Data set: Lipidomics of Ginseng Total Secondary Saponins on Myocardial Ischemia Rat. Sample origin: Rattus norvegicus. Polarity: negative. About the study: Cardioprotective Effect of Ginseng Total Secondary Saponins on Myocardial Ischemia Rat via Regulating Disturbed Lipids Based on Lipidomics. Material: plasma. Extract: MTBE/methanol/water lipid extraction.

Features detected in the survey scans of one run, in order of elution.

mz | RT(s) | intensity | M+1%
610.004 | 558 | 2.1e3 | -
609.804 | 558 | 1.5e3 | 150
610.644 | 559 | 3.3e3 | 87
610.658 | 559 | 2.8e3 | 61
610.056 | 559 | 2.7e3 | -
610.674 | 559 | 2.5e3 | -
610.032 | 559 | 2.3e3 | -
610.702 | 559 | 2.0e3 | 107
624.388 | 560 | 5.8e3 | -
611.409 | 560 | 4.3e3 | -
611.327 | 560 | 4.2e3 | -
611.274 | 560 | 3.2e3 | -
610.061 | 560 | 3.0e3 | -
610.706 | 560 | 2.8e3 | -
610.727 | 560 | 2.8e3 | 81
611.511 | 560 | 2.7e3 | -
611.222 | 560 | 2.7e3 | -
610.679 | 560 | 2.6e3 | 81
610.049 | 560 | 2.4e3 | -
609.925 | 560 | 2.4e3 | -
610.013 | 560 | 2.3e3 | -
610.089 | 560 | 2.2e3 | -
609.896 | 560 | 1.8e3 | -
609.784 | 560 | 1.6e3 | 120
610.691 | 561 | 3.5e3 | 61
611.427 | 561 | 3.5e3 | -
610.669 | 561 | 3.2e3 | -
611.282 | 561 | 3.1e3 | -
610.756 | 561 | 2.9e3 | 83
610.604 | 561 | 2.5e3 | -
610.039 | 561 | 2.4e3 | -
610.739 | 561 | 2.2e3 | -
610.122 | 561 | 2.2e3 | 121
610.475 | 562 | 5.8e3 | 49
1159.751 | 562 | 4.8e3 | -
610.530 | 562 | 4.6e3 | -
610.149 | 562 | 3.0e3 | 83
610.781 | 562 | 2.1e3 | -
611.469 | 562 | 2.0e3 | -
610.764 | 562 | 1.7e3 | -
610.792 | 563 | 1.7e3 | -
694.334 | 564 | 5.1e3 | -
611.100 | 564 | 8.2e2 | -
740.331 | 565 | 6.6e3 | 34
668.332 | 566 | 4.8e3 | 25
695.350 | 566 | 3.1e3 | -
746.348 | 567 | 6.6e3 | 40
791.491 | 569 | 1.5e3 | -
552.368 | 571 | 4.8e3 | -
636.350 | 571 | 2.6e3 | -
939.645 | 571 | 2.2e3 | -
828.571 | 573 | 1.5e3 | -
568.354 | 575 | 2.1e3 | -
655.474 | 577 | 4.8e3 | -
864.614 | 577 | 4.1e3 | -
650.366 | 578 | 4.5e3 | -
692.376 | 582 | 6.1e3 | 40
614.360 | 583 | 3.5e3 | -
641.379 | 583 | 2.5e3 | -
714.412 | 584 | 1.9e3 | -
607.474 | 585 | 7.6e3 | -
629.456 | 585 | 3.8e3 | -
540.332 | 588 | 4.2e3 | -
981.740 | 588 | 2.6e3 | -
610.419 | 589 | 7.0e3 | 51
949.673 | 589 | 5.5e3 | 37
677.498 | 589 | 5.0e3 | 33
600.391 | 589 | 4.4e3 | -
966.664 | 589 | 3.8e3 | -
939.644 | 589 | 3.5e3 | -
716.475 | 590 | 4.8e3 | -
746.348 | 590 | 3.2e3 | -
627.409 | 592 | 4.5e3 | -
836.567 | 592 | 1.2e3 | -
712.397 | 602 | 7.5e3 | 47
681.297 | 602 | 6.9e3 | -
706.391 | 606 | 3.4e3 | -
610.348 | 608 | 1.0e3 | -
836.566 | 612 | 1.1e3 | -
792.409 | 613 | 6.4e3 | -
742.500 | 613 | 6.2e3 | -
782.379 | 613 | 3.9e3 | -
838.595 | 613 | 3.6e3 | -
600.391 | 614 | 4.1e3 | -
939.645 | 615 | 5.5e3 | -
950.677 | 615 | 2.6e3 | -
550.283 | 616 | 3.3e3 | -
931.618 | 618 | 6.5e3 | -
610.360 | 618 | 1.7e3 | -
748.374 | 619 | 5.4e3 | 74
713.455 | 619 | 9.8e2 | -
524.278 | 622 | 3.1e3 | -
648.426 | 623 | 3.1e3 | -
792.407 | 623 | 1.5e3 | -
1012.666 | 624 | 4.6e3 | -
829.559 | 625 | 5.4e3 | -
716.475 | 625 | 4.7e3 | -
939.644 | 625 | 4.2e3 | -
610.419 | 625 | 3.1e3 | -
740.474 | 625 | 1.4e3 | -
740.458 | 625 | 1.2e3 | -
627.409 | 626 | 6.7e3 | -
600.391 | 626 | 3.7e3 | -
967.667 | 626 | 1.5e3 | -
610.411 | 627 | 1.9e3 | -
608.430 | 628 | 2.3e3 | -
479.321 | 630 | 5.6e3 | -
524.277 | 630 | 4.6e3 | -
604.330 | 631 | 3.6e3 | -
508.283 | 637 | 6.2e3 | -
634.446 | 637 | 3.9e3 | -
663.473 | 638 | 4.9e3 | -
610.361 | 638 | 2.1e3 | -
607.423 | 644 | 2.3e3 | -
501.315 | 647 | 1.7e3 | -
666.436 | 648 | 5.7e3 | -
540.331 | 650 | 1.8e3 | -
923.509 | 657 | 2.5e3 | -
828.555 | 659 | 5.5e3 | -
698.418 | 659 | 4.7e3 | 47
627.410 | 660 | 6.0e3 | 40
744.424 | 660 | 4.5e3 | -
600.391 | 660 | 3.6e3 | -
950.676 | 660 | 2.2e3 | -
610.419 | 660 | 1.7e3 | -
725.511 | 660 | 1.6e3 | -
621.438 | 661 | 4.1e3 | -
677.498 | 661 | 2.3e3 | -
772.456 | 662 | 3.8e3 | -
966.664 | 662 | 1.4e3 | -
610.446 | 664 | 3.3e3 | -
638.441 | 667 | 5.5e3 | -
950.676 | 674 | 2.5e3 | -
781.508 | 675 | 3.5e3 | -
744.423 | 677 | 1.9e3 | -
725.511 | 677 | 1.1e3 | -
780.504 | 678 | 7.3e3 | -
714.413 | 678 | 7.3e3 | 42
664.369 | 678 | 6.1e3 | -
852.459 | 678 | 6.0e3 | 44
862.488 | 678 | 5.8e3 | -
637.350 | 678 | 5.3e3 | -
717.519 | 678 | 5.0e3 | -
715.366 | 678 | 3.3e3 | -
601.373 | 679 | 4.8e3 | -
829.559 | 679 | 1.5e3 | -
790.458 | 684 | 4.2e3 | -
817.553 | 685 | 2.4e3 | -
828.571 | 690 | 1.1e3 | -
763.561 | 693 | 4.7e3 | -
678.361 | 693 | 1.9e3 | -
764.509 | 694 | 4.8e3 | -
731.534 | 694 | 2.3e3 | -
828.517 | 696 | 3.4e3 | -
732.519 | 697 | 6.3e3 | 50
854.499 | 697 | 5.2e3 | -
804.473 | 697 | 5.0e3 | -
769.550 | 697 | 2.3e3 | -
568.363 | 698 | 2.4e3 | -
805.413 | 702 | 2.9e3 | -
872.546 | 704 | 6.5e3 | 52
677.458 | 704 | 6.1e3 | -
838.517 | 705 | 4.6e3 | -
763.514 | 705 | 4.2e3 | -
618.478 | 705 | 2.7e3 | -
609.374 | 705 | 2.5e3 | -
736.482 | 705 | 2.1e3 | -
842.555 | 705 | 2.0e3 | -
665.381 | 706 | 7.0e3 | -
743.397 | 706 | 7.0e3 | -
413.279 | 706 | 5.1e3 | -
505.352 | 706 | 4.9e3 | -
600.344 | 706 | 2.3e3 | -
713.455 | 706 | 2.2e3 | -
989.675 | 706 | 1.9e3 | -
715.437 | 706 | 1.2e3 | -
827.603 | 706 | 7.5e2 | -
479.357 | 707 | 6.6e3 | -
806.498 | 707 | 5.8e3 | -
901.547 | 707 | 4.8e3 | -
557.458 | 707 | 3.0e3 | -
713.441 | 707 | 2.5e3 | -
836.565 | 707 | 1.9e3 | -
713.431 | 707 | 1.3e3 | -
713.500 | 707 | 9.4e2 | -
949.673 | 708 | 5.6e3 | 58
643.399 | 708 | 3.2e3 | -
633.438 | 708 | 3.2e3 | -
829.512 | 708 | 3.0e3 | -
426.789 | 708 | 2.9e3 | -
871.497 | 708 | 2.5e3 | -
738.536 | 708 | 9.9e2 | -
830.529 | 709 | 3.4e3 | -
677.498 | 709 | 3.3e3 | -
790.582 | 709 | 2.6e3 | -
740.475 | 709 | 2.2e3 | -
819.483 | 709 | 1.6e3 | -
740.564 | 709 | 1.0e3 | -
740.528 | 710 | 3.2e3 | 43
949.510 | 710 | 2.5e3 | -
875.600 | 710 | 2.4e3 | -
795.481 | 710 | 1.9e3 | -
602.388 | 711 | 4.6e3 | -
888.533 | 711 | 3.7e3 | -
966.549 | 711 | 3.0e3 | -
831.490 | 711 | 2.8e3 | -
740.549 | 713 | 1.1e3 | -
762.509 | 714 | 5.8e3 | -
821.583 | 714 | 4.3e3 | -
740.476 | 714 | 3.6e3 | -
791.491 | 714 | 3.1e3 | -
611.377 | 714 | 3.0e3 | -
603.391 | 714 | 1.5e3 | -
818.557 | 716 | 6.0e3 | -
907.536 | 716 | 3.1e3 | -
765.578 | 717 | 5.8e3 | -
842.518 | 717 | 3.3e3 | -
723.522 | 717 | 2.2e3 | -
713.421 | 717 | 1.0e3 | -
942.499 | 718 | 3.8e3 | -
764.525 | 718 | 3.8e3 | 62
857.310 | 718 | 1.5e3 | 136
853.651 | 718 | 8.5e2 | -
891.551 | 719 | 5.0e3 | 68
857.292 | 719 | 1.8e3 | 159
857.765 | 719 | 1.7e3 | -
857.721 | 719 | 1.1e3 | -
857.776 | 719 | 7.9e2 | -
892.533 | 720 | 5.8e3 | 46
814.517 | 720 | 2.2e3 | -
790.517 | 721 | 4.0e3 | 61
759.567 | 721 | 3.8e3 | -
834.502 | 721 | 3.6e3 | -
874.538 | 721 | 3.0e3 | -
412.273 | 721 | 2.6e3 | -
918.497 | 721 | 1.4e3 | -
868.555 | 722 | 6.3e3 | -
850.616 | 722 | 4.8e3 | -
951.524 | 722 | 4.2e3 | -
850.503 | 722 | 4.0e3 | -
850.651 | 722 | 3.3e3 | -
782.499 | 722 | 3.0e3 | -
441.767 | 722 | 2.8e3 | -
986.538 | 722 | 2.7e3 | -
850.679 | 722 | 2.4e3 | -
908.521 | 723 | 3.2e3 | -
400.273 | 723 | 3.0e3 | 70
713.457 | 723 | 1.3e3 | -
859.573 | 723 | 1.1e3 | -
716.525 | 724 | 5.7e3 | -
740.526 | 724 | 3.0e3 | -
870.588 | 724 | 1.9e3 | -
910.522 | 725 | 2.2e3 | -
429.767 | 725 | 2.2e3 | -
851.870 | 729 | 1.4e3 | -
742.540 | 729 | 1.4e3 | -
850.764 | 730 | 3.9e3 | -
850.839 | 730 | 1.9e3 | -
850.239 | 730 | 1.8e3 | -
748.750 | 734 | 7.7e3 | -
747.232 | 734 | 7.6e3 | 135
747.081 | 734 | 7.4e3 | -
748.799 | 734 | 7.1e3 | -
747.166 | 734 | 6.1e3 | -
749.345 | 734 | 4.2e3 | -
747.823 | 735 | 7.2e3 | 89
760.414 | 735 | 6.8e3 | -
747.133 | 735 | 5.6e3 | -
747.031 | 735 | 5.4e3 | -
748.814 | 735 | 4.8e3 | -
747.901 | 735 | 6.8e3 | 140
747.874 | 735 | 6.2e3 | 98
747.888 | 735 | 6.0e3 | 76
747.099 | 735 | 5.9e3 | -
748.769 | 735 | 5.6e3 | -
746.873 | 735 | 4.9e3 | 204
747.867 | 736 | 7.4e3 | 75
747.814 | 736 | 6.8e3 | 94
748.374 | 736 | 6.7e3 | 88
748.063 | 736 | 6.7e3 | 142
747.038 | 736 | 6.1e3 | -
747.826 | 736 | 5.9e3 | 109
748.912 | 736 | 5.8e3 | -
747.200 | 736 | 5.6e3 | 70
747.913 | 736 | 5.6e3 | 78
748.113 | 736 | 5.6e3 | -
747.117 | 736 | 5.5e3 | -
746.993 | 736 | 5.3e3 | 170
747.961 | 736 | 4.8e3 | 108
747.148 | 736 | 4.6e3 | -
748.874 | 736 | 3.9e3 | 102
747.804 | 737 | 7.6e3 | -
747.841 | 737 | 6.6e3 | 108
747.159 | 737 | 5.9e3 | -
746.958 | 737 | 5.7e3 | 151
748.775 | 737 | 5.2e3 | -
746.856 | 737 | 4.2e3 | 179
747.004 | 737 | 4.2e3 | 211
747.052 | 737 | 4.1e3 | -
747.853 | 738 | 6.9e3 | -
749.478 | 738 | 6.4e3 | -
747.879 | 738 | 6.3e3 | 96
747.933 | 738 | 5.7e3 | -
746.840 | 738 | 5.1e3 | -
748.073 | 738 | 5.1e3 | 186
747.920 | 738 | 4.5e3 | -
746.896 | 738 | 4.4e3 | 187
746.971 | 738 | 3.7e3 | -
748.080 | 739 | 6.4e3 | -
748.741 | 739 | 6.4e3 | -
413.286 | 739 | 6.0e3 | -
760.593 | 739 | 5.0e3 | -
748.007 | 739 | 4.3e3 | -
746.983 | 739 | 3.4e3 | -
760.702 | 740 | 3.0e3 | -
803.598 | 741 | 6.6e3 | -
747.981 | 741 | 5.1e3 | -
802.313 | 741 | 4.8e3 | 196
803.655 | 741 | 3.2e3 | -
803.589 | 742 | 5.5e3 | -
747.251 | 742 | 5.1e3 | -
803.689 | 742 | 4.5e3 | -
760.601 | 743 | 6.1e3 | -
760.616 | 743 | 4.8e3 | -
748.281 | 743 | 4.6e3 | -
760.579 | 744 | 5.8e3 | -
761.562 | 744 | 5.3e3 | -
760.443 | 744 | 4.9e3 | -
748.003 | 744 | 4.8e3 | -
746.826 | 744 | 4.2e3 | -
747.123 | 744 | 4.0e3 | -
810.527 | 745 | 5.0e3 | -
760.429 | 745 | 4.6e3 | -
760.653 | 745 | 3.7e3 | -
748.687 | 745 | 3.5e3 | -
748.307 | 745 | 3.0e3 | -
760.361 | 745 | 2.8e3 | -
768.555 | 746 | 7.6e3 | -
758.534 | 746 | 7.5e3 | -
748.673 | 746 | 3.4e3 | -
414.288 | 747 | 7.3e3 | -
818.547 | 747 | 4.5e3 | -
760.433 | 747 | 2.4e3 | -
740.524 | 749 | 5.1e3 | -
828.499 | 749 | 4.2e3 | -
879.536 | 750 | 4.2e3 | 85
878.799 | 750 | 2.2e3 | -
762.566 | 751 | 6.3e3 | -
879.513 | 751 | 4.7e3 | -
878.826 | 751 | 3.0e3 | -
879.366 | 751 | 2.3e3 | 120
600.390 | 752 | 6.8e3 | -
899.566 | 752 | 6.4e3 | -
878.891 | 752 | 2.8e3 | -
878.923 | 752 | 1.8e3 | 91
610.373 | 753 | 4.5e3 | -
839.557 | 754 | 1.8e3 | -
815.600 | 755 | 6.9e3 | -
837.551 | 755 | 6.8e3 | -
854.886 | 758 | 6.3e3 | 92
855.460 | 758 | 6.3e3 | -
854.938 | 758 | 6.1e3 | 105
854.895 | 758 | 6.1e3 | 96
854.851 | 758 | 6.0e3 | 81
854.966 | 758 | 5.9e3 | 92
854.337 | 758 | 5.9e3 | 116
854.858 | 758 | 5.9e3 | 82
854.912 | 758 | 5.9e3 | 88
855.372 | 758 | 5.8e3 | 101
854.929 | 758 | 5.5e3 | 93
854.324 | 758 | 5.0e3 | 124
855.416 | 758 | 4.9e3 | -
854.904 | 758 | 4.6e3 | 127
855.133 | 758 | 4.3e3 | 159
855.008 | 758 | 3.9e3 | 99
855.327 | 758 | 3.9e3 | 233
855.230 | 758 | 3.1e3 | -
804.476 | 758 | 2.8e3 | -
853.931 | 758 | 2.8e3 | 180
854.158 | 758 | 2.7e3 | -
853.947 | 758 | 2.5e3 | 192
854.087 | 758 | 2.5e3 | -
856.095 | 758 | 2.2e3 | -
855.469 | 759 | 7.3e3 | 41
854.869 | 759 | 7.0e3 | 76
855.433 | 759 | 6.2e3 | -
854.876 | 759 | 6.0e3 | 89
855.423 | 759 | 5.6e3 | -
854.304 | 759 | 4.7e3 | 147
855.000 | 759 | 4.2e3 | 113
855.220 | 759 | 4.2e3 | -
855.274 | 759 | 4.1e3 | -
880.580 | 759 | 4.1e3 | -
855.178 | 759 | 3.8e3 | 246
854.174 | 759 | 2.9e3 | -
804.488 | 759 | 2.9e3 | -
854.206 | 759 | 2.7e3 | -
892.609 | 760 | 6.0e3 | -
862.597 | 760 | 4.0e3 | -
854.072 | 760 | 2.7e3 | -
